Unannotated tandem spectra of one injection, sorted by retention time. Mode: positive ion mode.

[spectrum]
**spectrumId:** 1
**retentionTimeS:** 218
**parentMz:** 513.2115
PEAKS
[117.0742, 15]
[122.0973, 14]
[147.0452, 27]
[147.0753, 18]
[162.1439, 13]
[179.0836, 21]
[199.0274, 13]
[215.1034, 23]
[237.0874, 14]
[237.1236, 20]
[253.1278, 19]
[265.1728, 14]
[271.1134, 15]
[275.1086, 20]
[275.1424, 15]
[276.1250, 32]
[277.1168, 14]
[279.0787, 17]
[281.1556, 13]
[289.1309, 15]
[292.0954, 13]
[299.0934, 16]
[316.0982, 15]
[323.1234, 34]
[325.0886, 13]
[337.0569, 16]
[341.1405, 20]
[349.1758, 14]
[383.1310, 17]
[409.2001, 15]
[448.3690, 14]
[453.1982, 16]
[462.1374, 19]
[479.1512, 15]
[495.2803, 16]
[513.2141, 100]

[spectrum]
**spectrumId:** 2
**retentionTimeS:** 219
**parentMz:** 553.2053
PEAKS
[110.9777, 21]
[127.0399, 11]
[131.0870, 11]
[147.0459, 12]
[181.0490, 15]
[217.0514, 10]
[273.7325, 11]
[273.8659, 15]
[282.0869, 17]
[283.0926, 11]
[289.1771, 12]
[302.1071, 18]
[302.1689, 12]
[325.1142, 12]
[344.0940, 15]
[353.1120, 11]
[353.1592, 10]
[358.1391, 10]
[359.1104, 10]
[365.1346, 13]
[374.1640, 11]
[391.1044, 26]
[407.1412, 13]
[417.1678, 10]
[503.1490, 16]
[509.2213, 23]
[511.0460, 13]
[511.1389, 12]
[515.2291, 13]
[516.4976, 10]
[527.0093, 16]
[532.9946, 10]
[535.1816, 12]
[551.1014, 13]
[551.2834, 17]
[553.1994, 100]

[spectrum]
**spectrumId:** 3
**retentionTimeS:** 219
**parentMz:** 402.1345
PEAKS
[81.0343, 14]
[97.0287, 23]
[105.0350, 18]
[173.0859, 14]
[176.9707, 11]
[187.1139, 12]
[206.0512, 13]
[217.0413, 12]
[226.0517, 14]
[256.0756, 14]
[263.8509, 17]
[268.0826, 16]
[269.0850, 86]
[270.1281, 13]
[278.0947, 37]
[298.0849, 70]
[307.0970, 35]
[311.1068, 19]
[315.0976, 12]
[316.0998, 16]
[331.1024, 15]
[332.1024, 12]
[335.1449, 29]
[340.0943, 11]
[341.1071, 29]
[349.7854, 14]
[350.1125, 100]
[353.1574, 15]
[359.1194, 30]
[360.0714, 11]
[361.1856, 22]
[369.1728, 16]
[382.1141, 11]
[392.1415, 13]
[400.1476, 14]
[400.2126, 14]

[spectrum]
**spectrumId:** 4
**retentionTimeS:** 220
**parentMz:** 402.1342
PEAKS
[130.0772, 15]
[134.0593, 61]
[163.1107, 26]
[184.0632, 18]
[189.0058, 17]
[195.0111, 16]
[201.0097, 19]
[219.0203, 20]
[221.0858, 23]
[226.0626, 38]
[233.2695, 15]
[235.0716, 59]
[239.0904, 14]
[261.0238, 18]
[263.0968, 19]
[269.0837, 54]
[277.0841, 16]
[277.1162, 21]
[278.0863, 29]
[287.0441, 14]
[289.0212, 21]
[289.0716, 33]
[298.0882, 83]
[299.0904, 19]
[307.0926, 36]
[316.0985, 33]
[320.0915, 15]
[341.1084, 33]
[345.1530, 16]
[350.1142, 100]
[353.0732, 18]
[359.1166, 47]
[370.6621, 22]
[387.7747, 16]
[400.1526, 24]
[402.1333, 15]

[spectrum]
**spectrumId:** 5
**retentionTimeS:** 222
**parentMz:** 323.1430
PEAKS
[107.0688, 14]
[107.0838, 20]
[118.9975, 15]
[121.0980, 14]
[143.0846, 11]
[158.9949, 23]
[162.1014, 13]
[162.9840, 12]
[166.0690, 15]
[166.9466, 14]
[179.0335, 12]
[189.0105, 12]
[195.0253, 11]
[195.1094, 18]
[199.1124, 22]
[209.0844, 12]
[219.0195, 20]
[237.0630, 14]
[257.0867, 12]
[268.0897, 13]
[278.0679, 13]
[278.1033, 24]
[281.0697, 17]
[281.0981, 13]
[283.1366, 24]
[286.9601, 13]
[292.1394, 16]
[298.1011, 13]
[301.0727, 12]
[301.1480, 12]
[303.1168, 17]
[307.1244, 14]
[312.0847, 14]
[314.1393, 100]
[315.9807, 14]
[323.1450, 29]

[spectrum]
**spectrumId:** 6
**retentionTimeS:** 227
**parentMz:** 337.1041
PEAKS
[109.1013, 6]
[125.0571, 5]
[126.9680, 6]
[131.0350, 3]
[150.9681, 4]
[153.0056, 4]
[161.0659, 3]
[170.1052, 4]
[174.9631, 3]
[179.0037, 5]
[181.1223, 6]
[182.0971, 6]
[186.0930, 4]
[207.0678, 4]
[207.1199, 4]
[224.0887, 6]
[239.0962, 3]
[271.8219, 5]
[285.0561, 4]
[289.0905, 6]
[291.8952, 3]
[296.2612, 3]
[298.9529, 7]
[308.1031, 6]
[308.9886, 3]
[312.1278, 8]
[315.0867, 11]
[316.3293, 5]
[317.9389, 7]
[318.0660, 7]
[323.0374, 5]
[329.1333, 4]
[334.7967, 3]
[335.1260, 3]
[335.3209, 5]
[337.1027, 100]

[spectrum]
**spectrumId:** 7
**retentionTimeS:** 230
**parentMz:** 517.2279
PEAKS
[97.0623, 18]
[99.0461, 19]
[117.0695, 13]
[125.0598, 18]
[127.0346, 13]
[131.0880, 15]
[133.0644, 14]
[143.0730, 79]
[145.1000, 61]
[151.0728, 47]
[157.0985, 15]
[159.1163, 25]
[167.0686, 17]
[173.0965, 59]
[176.1116, 14]
[177.0606, 16]
[178.1289, 17]
[187.1088, 34]
[189.1256, 20]
[191.1068, 22]
[205.1188, 100]
[206.1254, 23]
[209.1557, 12]
[215.1040, 80]
[223.1237, 13]
[233.1113, 86]
[251.1239, 73]
[259.0977, 13]
[269.1359, 71]
[274.0736, 26]
[377.1592, 12]
[392.0856, 12]
[413.1801, 84]
[414.1880, 25]
[515.1923, 21]
[515.2285, 48]

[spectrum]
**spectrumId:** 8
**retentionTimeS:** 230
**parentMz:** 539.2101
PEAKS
[97.0275, 3]
[104.1088, 4]
[109.0991, 4]
[119.0822, 6]
[121.0999, 5]
[145.0451, 3]
[150.9670, 3]
[171.1162, 5]
[181.1203, 4]
[237.0221, 4]
[245.1504, 4]
[255.0405, 4]
[273.1454, 5]
[281.0811, 6]
[293.2127, 5]
[328.1959, 4]
[328.2357, 3]
[330.1064, 5]
[335.1055, 3]
[377.1234, 3]
[384.1991, 3]
[386.0918, 3]
[393.1464, 9]
[417.2630, 5]
[424.2027, 4]
[435.1553, 5]
[453.1181, 4]
[453.1740, 100]
[454.1777, 13]
[477.2805, 4]
[507.4872, 5]
[518.9785, 8]
[519.4910, 4]
[535.7777, 4]
[536.1959, 5]
[539.2061, 99]

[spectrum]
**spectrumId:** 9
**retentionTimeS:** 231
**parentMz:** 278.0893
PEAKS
[98.9758, 13]
[119.0521, 11]
[133.0627, 14]
[136.9928, 14]
[149.0329, 10]
[156.8786, 12]
[158.0637, 18]
[159.0778, 12]
[162.9405, 11]
[162.9928, 13]
[171.0062, 15]
[175.0273, 13]
[177.0046, 13]
[187.0446, 12]
[189.1240, 23]
[190.1169, 12]
[203.0187, 19]
[204.0742, 11]
[208.0606, 17]
[213.0648, 12]
[213.9211, 14]
[216.9715, 15]
[224.7669, 11]
[226.0727, 51]
[227.0658, 13]
[232.9249, 11]
[233.1521, 12]
[235.0691, 100]
[244.0754, 14]
[245.9573, 13]
[251.9449, 21]
[253.7537, 17]
[254.9554, 17]
[258.9641, 13]
[266.9485, 11]
[278.0865, 43]

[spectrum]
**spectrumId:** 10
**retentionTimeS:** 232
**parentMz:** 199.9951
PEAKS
[106.9918, 15]
[148.0214, 9]
[156.0270, 9]
[157.9984, 27]
[158.9675, 47]
[159.9719, 10]
[160.9664, 8]
[164.0529, 16]
[175.9705, 19]
[176.0083, 6]
[176.9759, 43]
[177.0051, 8]
[183.0943, 12]
[185.0443, 16]
[194.0571, 23]
[194.9882, 26]
[199.9941, 100]

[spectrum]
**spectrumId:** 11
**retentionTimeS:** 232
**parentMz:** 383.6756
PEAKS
[107.0444, 1]
[175.0773, 1]
[176.0636, 1]
[177.0953, 1]
[205.0706, 1]
[209.0653, 1]
[213.0774, 1]
[216.0623, 1]
[229.1056, 1]
[240.0957, 1]
[246.0767, 1]
[259.0424, 1]
[269.0854, 1]
[278.0441, 1]
[287.1317, 1]
[297.1419, 1]
[304.0937, 1]
[313.1357, 2]
[321.1497, 1]
[323.1070, 1]
[327.1306, 2]
[332.1671, 1]
[340.1541, 1]
[360.6732, 1]
[361.1599, 2]
[362.1340, 1]
[368.6733, 3]
[369.1722, 3]
[369.6760, 3]
[370.1827, 1]
[374.6708, 11]
[375.1742, 3]
[375.6790, 1]
[377.1820, 1]
[381.1753, 1]
[383.6765, 100]

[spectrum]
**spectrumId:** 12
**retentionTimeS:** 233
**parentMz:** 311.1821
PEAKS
[91.0529, 12]
[95.0860, 9]
[122.0742, 13]
[123.1167, 8]
[130.0705, 7]
[147.0798, 8]
[151.1038, 8]
[156.0944, 10]
[160.0036, 12]
[160.9938, 6]
[163.0143, 8]
[191.0184, 11]
[192.0228, 6]
[202.0746, 7]
[202.9776, 13]
[204.1106, 9]
[214.1023, 10]
[219.0108, 16]
[234.9886, 6]
[240.1907, 12]
[244.9807, 10]
[250.0878, 7]
[263.0911, 6]
[267.1107, 10]
[281.1043, 7]
[311.1840, 100]

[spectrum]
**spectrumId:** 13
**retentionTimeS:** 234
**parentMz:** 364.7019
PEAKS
[86.0946, 100]
[87.0964, 11]
[98.0629, 8]
[127.0852, 10]
[136.0731, 12]
[137.0764, 7]
[156.0775, 7]
[157.0882, 7]
[167.0728, 7]
[167.0886, 13]
[167.1256, 7]
[188.1051, 12]
[193.0936, 11]
[195.1080, 7]
[215.1018, 7]
[224.1100, 17]
[235.0756, 6]
[239.0961, 7]
[242.1171, 18]
[246.0781, 6]
[249.1598, 6]
[253.1360, 8]
[268.0341, 6]
[293.1331, 8]
[297.1074, 7]
[306.0956, 6]
[316.1762, 9]
[321.1528, 7]
[324.1919, 7]
[327.1856, 12]
[332.6851, 9]
[334.1717, 8]
[339.1611, 18]
[340.1740, 12]
[345.6753, 6]
[350.7029, 6]

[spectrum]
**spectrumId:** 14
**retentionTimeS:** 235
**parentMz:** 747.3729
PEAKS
[177.0527, 3]
[276.1331, 2]
[304.1299, 3]
[360.6683, 4]
[361.1770, 2]
[368.6689, 8]
[370.1805, 2]
[374.6707, 16]
[375.1704, 8]
[376.1456, 4]
[383.6747, 100]
[384.1770, 38]
[384.6777, 11]
[385.1784, 3]
[385.6788, 2]
[428.2271, 2]
[441.2386, 3]
[572.2866, 2]
[600.2688, 2]
[609.2986, 4]
[610.3227, 2]
[636.3098, 6]
[665.3569, 3]
[685.3451, 2]
[704.3697, 6]
[705.3807, 4]
[720.3668, 5]
[721.3676, 4]
[722.3840, 20]
[723.3888, 9]
[728.3940, 3]
[732.3672, 24]
[733.3754, 7]
[743.8079, 2]
[745.3187, 3]
[747.3712, 36]

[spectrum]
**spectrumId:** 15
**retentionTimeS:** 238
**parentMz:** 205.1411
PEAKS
[84.9616, 12]
[87.0267, 14]
[87.0425, 100]
[87.8813, 10]
[135.1149, 13]
[137.0944, 15]
[173.0872, 12]
[178.1240, 13]
[186.0598, 5]
[195.0514, 9]
[205.1389, 11]

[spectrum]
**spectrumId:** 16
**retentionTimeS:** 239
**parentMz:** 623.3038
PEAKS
[107.0852, 14]
[127.0385, 11]
[145.0988, 13]
[159.1120, 13]
[165.0913, 13]
[171.1119, 26]
[185.0737, 11]
[199.1494, 10]
[211.1444, 12]
[237.1199, 11]
[239.1745, 10]
[259.1221, 12]
[287.2017, 15]
[302.1834, 11]
[311.1615, 23]
[311.1913, 11]
[323.2426, 10]
[327.2256, 12]
[337.1021, 21]
[353.2322, 11]
[355.2841, 14]
[373.2348, 12]
[381.2480, 19]
[395.2684, 20]
[399.2509, 34]
[405.2423, 11]
[413.2639, 12]
[423.2523, 29]
[429.2622, 11]
[441.2622, 100]
[442.2641, 22]
[459.2703, 100]
[460.2772, 56]
[511.2770, 11]
[554.2174, 11]
[581.2867, 18]

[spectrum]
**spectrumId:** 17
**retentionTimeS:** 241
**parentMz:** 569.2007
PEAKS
[97.0255, 4]
[177.0042, 3]
[177.0453, 3]
[186.0502, 3]
[191.0877, 3]
[198.1020, 3]
[201.0946, 3]
[234.1087, 3]
[235.1278, 3]
[249.0694, 3]
[271.0538, 3]
[285.0650, 3]
[285.1657, 5]
[286.0750, 5]
[303.0730, 7]
[314.8514, 3]
[318.0455, 4]
[318.0943, 78]
[319.0992, 16]
[320.0992, 6]
[321.1331, 4]
[325.1087, 3]
[367.1472, 3]
[379.1152, 3]
[389.1820, 3]
[425.1766, 3]
[447.9880, 3]
[478.4063, 4]
[481.1526, 3]
[488.2039, 3]
[509.1760, 4]
[556.6577, 3]
[566.1586, 17]
[567.1508, 10]
[567.2316, 3]
[569.1939, 100]

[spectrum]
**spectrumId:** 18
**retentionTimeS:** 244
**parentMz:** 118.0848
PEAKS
[94.9405, 6]
[100.1085, 9]
[118.0825, 100]

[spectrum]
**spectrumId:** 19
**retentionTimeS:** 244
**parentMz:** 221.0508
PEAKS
[107.0822, 46]
[110.0408, 41]
[124.0440, 39]
[125.0571, 32]
[131.9699, 46]
[134.9425, 25]
[135.0188, 56]
[136.0108, 36]
[137.0604, 39]
[143.0674, 59]
[145.0260, 47]
[153.0171, 98]
[155.9549, 24]
[158.9673, 61]
[162.9319, 32]
[165.9956, 51]
[174.9691, 34]
[179.0403, 27]
[179.8084, 24]
[186.0329, 31]
[189.0268, 68]
[193.0621, 41]
[194.9775, 36]
[197.0080, 78]
[198.0338, 100]
[198.2251, 51]
[201.0688, 54]
[203.1814, 24]
[208.0366, 39]
[209.0226, 41]
[210.0126, 41]
[213.0544, 39]
[218.0685, 36]
[218.9984, 63]

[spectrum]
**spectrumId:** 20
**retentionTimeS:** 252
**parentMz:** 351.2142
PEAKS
[157.0420, 5]
[158.0016, 3]
[158.9948, 4]
[165.0022, 3]
[183.0231, 6]
[212.1170, 3]
[220.0512, 5]
[229.0518, 3]
[233.0977, 3]
[241.1085, 4]
[256.0533, 3]
[257.0349, 3]
[259.1201, 5]
[260.9657, 4]
[263.0809, 4]
[268.8733, 3]
[276.2045, 4]
[281.1917, 4]
[285.0966, 7]
[299.8210, 5]
[301.0675, 5]
[301.0992, 5]
[303.1079, 5]
[309.9080, 3]
[312.1376, 4]
[317.1153, 3]
[320.9144, 7]
[321.1248, 3]
[322.1038, 3]
[327.0681, 6]
[329.8852, 2]
[331.0433, 5]
[332.0325, 3]
[349.0930, 3]
[351.2097, 100]

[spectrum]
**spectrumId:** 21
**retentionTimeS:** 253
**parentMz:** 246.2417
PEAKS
[88.0749, 7]
[143.0558, 5]
[151.0098, 4]
[165.1246, 2]
[167.0204, 3]
[171.0776, 3]
[175.1477, 2]
[186.0576, 2]
[187.0356, 2]
[187.1159, 5]
[189.0352, 2]
[197.0243, 5]
[201.0597, 4]
[202.2159, 2]
[203.0019, 3]
[204.0341, 3]
[205.0255, 6]
[205.1345, 2]
[210.0542, 6]
[211.1315, 4]
[214.0263, 2]
[216.0351, 4]
[218.0222, 3]
[219.0690, 4]
[221.0344, 4]
[222.0790, 3]
[224.0433, 4]
[226.0784, 6]
[227.0221, 3]
[229.0829, 3]
[229.1427, 6]
[229.2805, 2]
[230.0584, 2]
[230.1440, 3]
[231.1037, 3]
[246.2397, 100]

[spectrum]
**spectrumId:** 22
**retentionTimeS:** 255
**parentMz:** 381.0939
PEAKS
[86.0902, 8]
[117.0373, 11]
[121.1003, 9]
[123.1195, 9]
[149.0827, 10]
[163.0786, 8]
[189.1619, 13]
[206.1037, 10]
[211.0598, 8]
[213.0884, 7]
[227.0646, 12]
[237.0757, 10]
[262.9340, 11]
[278.0870, 9]
[297.1028, 13]
[309.8984, 12]
[313.0963, 9]
[313.1280, 8]
[319.1547, 15]
[320.0831, 7]
[323.8733, 8]
[330.1065, 19]
[337.1219, 8]
[339.1335, 16]
[339.7034, 8]
[339.9138, 13]
[340.4185, 11]
[353.0533, 9]
[354.0279, 8]
[363.1024, 8]
[363.1956, 10]
[364.0750, 8]
[366.0686, 12]
[366.3947, 9]
[371.1244, 11]
[381.0898, 100]

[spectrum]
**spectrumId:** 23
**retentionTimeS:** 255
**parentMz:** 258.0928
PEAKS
[79.0539, 9]
[122.0732, 11]
[124.9922, 11]
[136.9892, 10]
[137.0258, 10]
[146.9970, 10]
[158.9922, 16]
[178.9963, 9]
[179.0186, 9]
[187.0771, 10]
[189.0527, 29]
[192.0623, 11]
[193.0739, 9]
[194.0712, 25]
[202.0883, 9]
[203.0731, 11]
[205.0502, 26]
[207.0544, 15]
[209.0359, 9]
[211.1298, 10]
[213.0573, 15]
[215.0733, 23]
[217.0518, 13]
[224.0536, 21]
[224.0805, 100]
[225.0815, 16]
[226.0723, 13]
[227.0738, 18]
[229.0493, 41]
[234.9332, 17]
[235.0878, 9]
[236.0784, 10]
[244.0962, 12]
[245.0915, 12]
[252.9550, 10]
[258.0927, 59]

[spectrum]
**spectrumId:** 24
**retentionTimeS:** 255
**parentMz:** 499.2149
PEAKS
[131.0825, 2]
[145.0242, 2]
[148.1167, 2]
[149.1302, 2]
[161.0555, 2]
[177.0992, 2]
[183.1417, 2]
[231.1369, 8]
[232.1393, 3]
[327.1107, 3]
[341.1071, 2]
[345.1212, 2]
[345.1781, 1]
[353.1534, 4]
[355.1937, 2]
[369.1891, 3]
[395.1694, 5]
[396.1719, 2]
[413.0954, 2]
[413.1795, 74]
[414.1823, 13]
[496.1442, 2]
[496.3163, 2]
[497.1144, 3]
[499.2142, 100]

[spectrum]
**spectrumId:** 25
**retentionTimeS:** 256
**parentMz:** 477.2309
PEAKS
[81.0684, 8]
[97.0253, 4]
[105.0682, 5]
[109.0247, 8]
[119.0831, 8]
[121.0984, 9]
[123.1155, 22]
[127.0374, 21]
[129.0540, 7]
[147.1144, 64]
[148.1168, 10]
[151.0728, 5]
[159.0268, 5]
[165.1266, 81]
[183.1372, 18]
[193.1244, 5]
[211.1321, 13]
[212.1349, 7]
[229.1434, 100]
[230.1476, 15]
[244.0922, 6]
[283.1343, 5]
[307.1547, 4]
[309.1675, 5]
[319.1503, 14]
[337.1626, 62]
[338.1681, 15]
[355.1744, 45]
[356.1843, 10]
[373.1833, 49]
[374.1862, 13]
[375.1909, 5]
[413.1201, 4]
[413.1519, 4]
[436.1265, 4]
[475.2149, 6]

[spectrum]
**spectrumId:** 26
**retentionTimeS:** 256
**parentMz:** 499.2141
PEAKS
[109.0270, 4]
[119.0861, 3]
[143.0857, 3]
[149.1009, 4]
[161.0331, 3]
[165.1226, 3]
[231.1387, 13]
[245.1513, 3]
[251.1206, 3]
[255.0460, 4]
[260.0930, 3]
[284.1473, 4]
[301.1334, 5]
[308.8621, 3]
[334.0535, 3]
[337.1717, 3]
[353.1559, 10]
[357.8683, 3]
[369.1872, 4]
[377.0495, 5]
[389.9471, 3]
[390.7890, 3]
[391.1662, 3]
[395.1665, 7]
[401.0782, 3]
[402.7019, 4]
[412.1179, 3]
[413.0475, 4]
[413.1769, 79]
[414.1841, 9]
[427.6797, 3]
[429.1348, 3]
[441.0305, 4]
[455.1052, 3]
[494.1862, 3]
[499.2151, 100]

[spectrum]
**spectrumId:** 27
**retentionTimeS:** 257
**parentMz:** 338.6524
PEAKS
[121.0985, 8]
[125.1278, 6]
[157.1059, 8]
[157.9725, 6]
[165.1212, 6]
[205.0300, 6]
[207.0813, 6]
[219.0730, 8]
[220.0502, 6]
[223.1009, 7]
[228.0982, 9]
[246.1062, 17]
[258.9152, 7]
[267.1300, 9]
[268.1124, 8]
[273.1223, 7]
[275.0897, 9]
[278.0715, 7]
[278.0977, 7]
[282.0922, 17]
[290.8963, 8]
[291.1594, 11]
[294.1056, 7]
[300.0861, 12]
[306.1521, 10]
[307.0566, 7]
[307.1485, 7]
[308.9005, 9]
[313.9221, 7]
[315.1476, 8]
[318.1468, 9]
[323.0966, 6]
[326.1067, 14]
[327.0480, 7]
[328.1594, 7]
[337.1009, 100]

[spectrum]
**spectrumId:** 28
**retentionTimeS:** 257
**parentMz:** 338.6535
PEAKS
[127.0354, 8]
[134.0581, 8]
[141.0689, 5]
[145.0636, 9]
[149.1337, 6]
[156.0508, 8]
[183.0924, 6]
[185.0735, 8]
[208.0950, 6]
[213.1257, 8]
[220.0791, 6]
[224.0861, 6]
[245.0951, 9]
[252.0825, 8]
[258.1124, 7]
[259.1082, 6]
[263.0039, 6]
[272.0983, 6]
[282.0905, 16]
[282.8932, 9]
[287.0562, 10]
[291.0929, 6]
[292.1176, 7]
[294.0985, 8]
[299.9052, 8]
[305.1744, 7]
[313.7824, 6]
[315.1148, 6]
[317.0634, 7]
[319.1428, 6]
[321.0519, 6]
[325.1245, 12]
[328.8243, 8]
[330.6503, 8]
[332.9395, 7]
[337.1043, 100]

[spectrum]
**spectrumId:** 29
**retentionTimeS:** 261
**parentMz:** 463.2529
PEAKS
[81.0698, 5]
[85.0278, 5]
[95.0849, 5]
[127.0374, 9]
[133.0992, 3]
[137.1299, 3]
[151.0730, 4]
[161.1318, 10]
[162.1344, 2]
[173.1169, 2]
[179.1412, 16]
[180.1442, 3]
[197.1532, 7]
[225.1487, 3]
[237.1484, 4]
[287.1622, 4]
[305.1739, 20]
[306.1758, 4]
[323.1838, 58]
[324.1851, 11]
[341.1939, 100]
[342.1968, 16]
[343.1977, 3]
[359.2046, 17]
[360.2109, 4]

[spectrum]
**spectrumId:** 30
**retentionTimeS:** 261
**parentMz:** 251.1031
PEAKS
[97.1044, 5]
[98.9733, 12]
[109.0261, 8]
[110.9757, 8]
[116.9836, 6]
[133.1025, 6]
[138.1392, 4]
[141.0939, 4]
[157.0697, 4]
[158.9954, 7]
[161.0093, 11]
[161.1310, 6]
[166.0743, 10]
[170.9921, 6]
[177.0013, 11]
[178.0749, 9]
[179.0213, 5]
[179.1416, 11]
[184.0751, 6]
[187.0779, 19]
[189.0041, 6]
[190.0725, 20]
[191.0669, 6]
[193.0806, 4]
[199.0795, 90]
[200.0811, 6]
[201.0054, 4]
[201.0807, 6]
[202.0862, 10]
[208.0835, 100]
[217.0911, 19]
[218.0949, 8]
[219.0179, 20]
[234.9448, 7]
[242.1000, 12]
[251.1043, 33]

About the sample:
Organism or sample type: Citrus sinensis
Acquired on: maXis 4G
Preparation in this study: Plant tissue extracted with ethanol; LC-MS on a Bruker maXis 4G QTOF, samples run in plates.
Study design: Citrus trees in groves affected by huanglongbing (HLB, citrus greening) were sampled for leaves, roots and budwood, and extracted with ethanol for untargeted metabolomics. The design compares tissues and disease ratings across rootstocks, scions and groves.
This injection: strain: Valencia; material: Leaf; genotype: rootstock: Swingle; hlb disease rating: 3
Project: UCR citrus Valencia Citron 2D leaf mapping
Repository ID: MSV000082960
